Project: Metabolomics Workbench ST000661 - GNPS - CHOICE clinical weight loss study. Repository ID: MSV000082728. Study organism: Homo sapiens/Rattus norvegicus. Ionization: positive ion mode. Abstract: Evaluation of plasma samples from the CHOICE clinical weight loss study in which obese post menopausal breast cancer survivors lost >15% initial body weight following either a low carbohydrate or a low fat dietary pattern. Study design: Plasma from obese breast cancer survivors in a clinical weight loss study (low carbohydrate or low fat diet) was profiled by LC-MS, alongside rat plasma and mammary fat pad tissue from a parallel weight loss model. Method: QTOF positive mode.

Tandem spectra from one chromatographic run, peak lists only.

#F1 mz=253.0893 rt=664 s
195.0359   9999, 116.9685   8749, 59.0640   4314, 253.0896   809, 134.9789   727, 114.9534   404, 152.9898   379, 88.9383   314

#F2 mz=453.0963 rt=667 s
259.0642   9999, 217.0186   2944, 453.1009   327

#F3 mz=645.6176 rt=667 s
645.6201   9999, 277.2707   886, 627.0051   353, 369.3534   331, 547.5409   330, 369.3636   301, 215.1762   275, 367.3481   270,
95.0884   183, 263.1960   152, 195.0406   131, 147.1152   57

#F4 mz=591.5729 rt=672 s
591.5751   9999, 71.0901   399, 195.0380   283, 165.1653   208, 531.2103   93, 85.1000   75

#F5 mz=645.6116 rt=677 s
645.6177   9999, 141.1670   177, 643.5584   94, 450.9759   79, 309.3521   65

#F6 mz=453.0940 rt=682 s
259.0647   9999, 217.0175   3762, 453.0946   2602

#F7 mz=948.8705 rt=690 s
948.8771   9999, 649.5943   3056, 651.6038   2927, 650.5997   1319, 369.3545   814, 675.6089   585, 888.8154   268, 647.5941   267,
551.5018   211, 651.6388   191, 161.1292   143, 648.6344   115, 579.5427   108, 175.1449   89

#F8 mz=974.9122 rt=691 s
974.9076   9999, 675.6231   2602, 701.6373   1179, 577.5150   951, 673.6134   738, 689.6431   666, 663.6246   621, 549.4968   464,
675.6718   321, 661.6141   318, 578.5112   312, 717.7144   265, 676.6584   257, 579.5495   238, 703.6457   197, 700.6394   196,
677.6257   193, 369.3556   190, 605.5493   183, 561.4888   176, 123.1150   137, 889.7766   74

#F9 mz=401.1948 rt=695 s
401.1955   9999, 340.9531   2141, 341.0865   1922, 217.0188   837, 238.9995   512, 316.9078   505, 289.0661   483, 207.0719   409,
340.9993   175, 195.0298   132, 104.9660   97, 105.0325   97

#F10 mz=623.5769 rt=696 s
623.5776   9999, 201.1589   421, 545.2773   385, 491.2928   292, 195.0316   253, 605.3454   243, 163.1466   210, 429.2680   205,
203.1772   200, 377.1183   192, 257.2336   185, 147.1160   170, 545.3135   154, 528.2184   152, 487.4545   146, 459.4134   141,
145.0997   139, 161.1346   136, 175.1436   131, 367.3359   126, 149.1324   121, 81.0743   119

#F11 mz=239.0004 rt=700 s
239.0007   9999, 116.9685   3547, 197.0424   2270, 197.0910   1261, 105.0350   1197, 163.0750   1147, 117.9731   781, 196.0366   440,
152.8889   333, 134.9805   313, 59.0541   207, 84.0795   82

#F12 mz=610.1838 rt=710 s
394.0398   9999, 610.1833   7778, 393.0331   4316, 217.0195   2280, 355.0685   2175, 400.9930   1261, 371.0994   809, 355.0849   791,
550.0070   738, 218.0250   698, 222.0234   626, 387.8613   620, 394.0693   365, 221.0927   273, 155.9644   262

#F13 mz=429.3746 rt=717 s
429.3734   9999, 165.0906   2457, 371.0540   2364, 195.0363   1422, 235.0663   1362, 193.0194   731, 163.1125   527, 237.0819   479,
116.9686   441, 329.0077   421, 205.1230   397, 156.9984   383, 217.0221   258, 191.1069   219, 268.9504   213, 149.0983   173,
235.1362   121, 233.1534   121, 219.1363   109, 175.1101   105, 193.0571   102, 303.2312   98

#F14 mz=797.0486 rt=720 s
603.0288   9999, 797.0598   5371, 427.0119   1279, 523.4716   365, 500.9271   336, 340.9016   312, 411.0479   238, 409.0307   223,
324.9070   211

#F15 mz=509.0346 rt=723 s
448.9946   9999, 450.9796   2215, 272.9753   1190, 362.8855   662, 348.8713   649, 364.9003   285, 467.0037   215

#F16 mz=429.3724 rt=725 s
429.3733   9999, 165.0909   2180, 371.0539   1473, 235.0679   1128, 195.0355   1028, 193.0197   545, 163.1111   543, 205.1226   468,
116.9670   363, 237.0846   353, 149.0958   290, 411.3582   265, 341.0258   257, 217.0158   253, 177.0937   239, 193.0565   239,
310.9951   224, 329.0092   215, 401.3413   197, 156.9990   195, 191.1060   187, 219.1362   182

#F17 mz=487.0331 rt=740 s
427.0141   9999, 324.9097   1476, 232.9866   1250, 487.0310   1150, 445.0251   785, 146.8726   361

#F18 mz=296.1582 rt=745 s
195.0359   9999, 116.9686   5668, 102.1288   5317, 238.0862   2888, 196.0395   1804, 296.1577   1130, 237.0817   1030, 134.9783   734,
152.9900   406, 117.9711   343

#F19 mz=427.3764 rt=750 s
217.0166   9999, 232.9890   9301, 233.0763   6342, 344.9818   3730, 185.1173   3581, 233.0132   3383, 427.3734   2291, 367.0736   1858,
262.9824   1460, 195.0363   1257, 324.9034   1249, 233.0941   1058, 385.9764   817, 146.8775   503

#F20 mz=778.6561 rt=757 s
743.6234   9999, 778.6608   7641, 473.3302   2988, 221.0476   2125, 761.6325   1226, 725.6082   1175, 461.2947   624, 193.0165   460,
760.6500   423, 579.5317   350, 237.0411   311, 731.5903   306, 701.5812   300, 491.3464   269, 164.9846   218, 713.5748   216

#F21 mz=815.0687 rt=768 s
603.0308   9999, 621.0403   9530, 797.0600   6537, 427.0114   5707, 815.0707   4257, 324.9089   555, 445.0219   543, 232.9832   260

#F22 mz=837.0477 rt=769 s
819.0422   9999, 448.9934   7236, 643.0225   4433, 393.0353   1363, 837.0503   1319, 603.0292   256

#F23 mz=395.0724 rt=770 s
201.0438   9999, 395.0729   6625, 140.9862   1405, 98.9402   624, 219.0530   332, 312.9684   287, 232.9849   263

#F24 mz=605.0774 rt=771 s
217.0177   9999, 411.0469   8886, 605.0689   1153, 587.0486   289, 409.7377   250

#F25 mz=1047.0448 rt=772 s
1029.0383   9999, 658.9886   4614, 1047.0481   2800, 853.0095   1764, 853.0326   1372, 657.9894   612, 676.9929   543, 986.9325   375,
984.8751   281, 942.9783   275, 834.0341   258

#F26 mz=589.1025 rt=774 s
395.0733   9999, 201.0440   4292, 589.1001   1021

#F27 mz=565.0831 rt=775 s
371.0543   9999, 195.0356   2929, 329.0071   1406, 565.0839   974, 310.9966   566, 116.9681   424, 268.9495   359, 353.0435   294

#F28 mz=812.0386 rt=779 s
618.0054   9999, 812.0347   2761, 441.9896   1400, 515.8993   510, 575.9583   395, 339.8801   260, 531.8993   253

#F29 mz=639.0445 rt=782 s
195.0365   9999, 639.0467   3576, 445.0204   1970, 371.0565   1853, 116.9692   1531, 389.0637   781, 621.0049   423

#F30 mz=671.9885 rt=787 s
441.9873   9999, 618.0042   7050, 636.0153   3484, 671.9929   3296, 477.9642   1959, 339.8839   1079, 371.8775   635, 195.0358   447,
611.8189   430, 615.9979   386, 459.9976   314, 279.8255   214

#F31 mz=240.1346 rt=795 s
240.1325   9999, 127.0875   9613, 85.0425   4760, 195.0367   3918, 198.1196   2053, 116.9670   1942, 158.0145   1764, 223.1201   1509,
84.0833   1492, 128.0546   1143, 98.9781   1116, 156.0739   981, 157.9749   846, 157.0981   844, 164.0763   647, 198.0856   632,
155.1158   629, 195.0584   627, 117.9689   609, 107.0889   581, 156.1088   561, 139.0447   529

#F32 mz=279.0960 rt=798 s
279.0933   9999, 149.0240   6000, 201.0462   4853, 98.9767   1117, 158.9965   1034, 205.0857   645, 136.9221   535, 173.0503   513,
121.0309   377, 171.0368   334, 196.9173   283, 154.0749   259, 219.0550   259, 183.0354   246, 218.9784   239, 159.0334   229,
177.9506   170, 219.0227   159, 261.0248   152, 122.9988   142, 129.0684   130

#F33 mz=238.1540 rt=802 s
116.9685   9999, 196.0391   9281, 117.9715   4719, 195.0356   3579, 238.1526   3352, 84.0830   1686, 196.1084   1092, 114.9528   1075,
88.9376   945, 196.1449   936, 134.9790   712, 137.0723   522, 196.9171   469, 98.9818   443, 137.0347   391, 154.0937   277,
154.0587   276, 135.9812   260

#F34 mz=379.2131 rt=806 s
149.0229   9999, 214.9542   3603, 195.0375   2646, 249.0748   1373, 379.2175   1097, 257.0005   985, 116.9676   775, 101.0625   721,
71.0870   604, 55.0580   532, 154.9326   510, 258.9385   330, 113.1342   327, 121.0343   225

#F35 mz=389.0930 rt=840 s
195.0357   9999, 116.9683   3830, 371.0550   1808, 134.9788   468, 152.9888   226
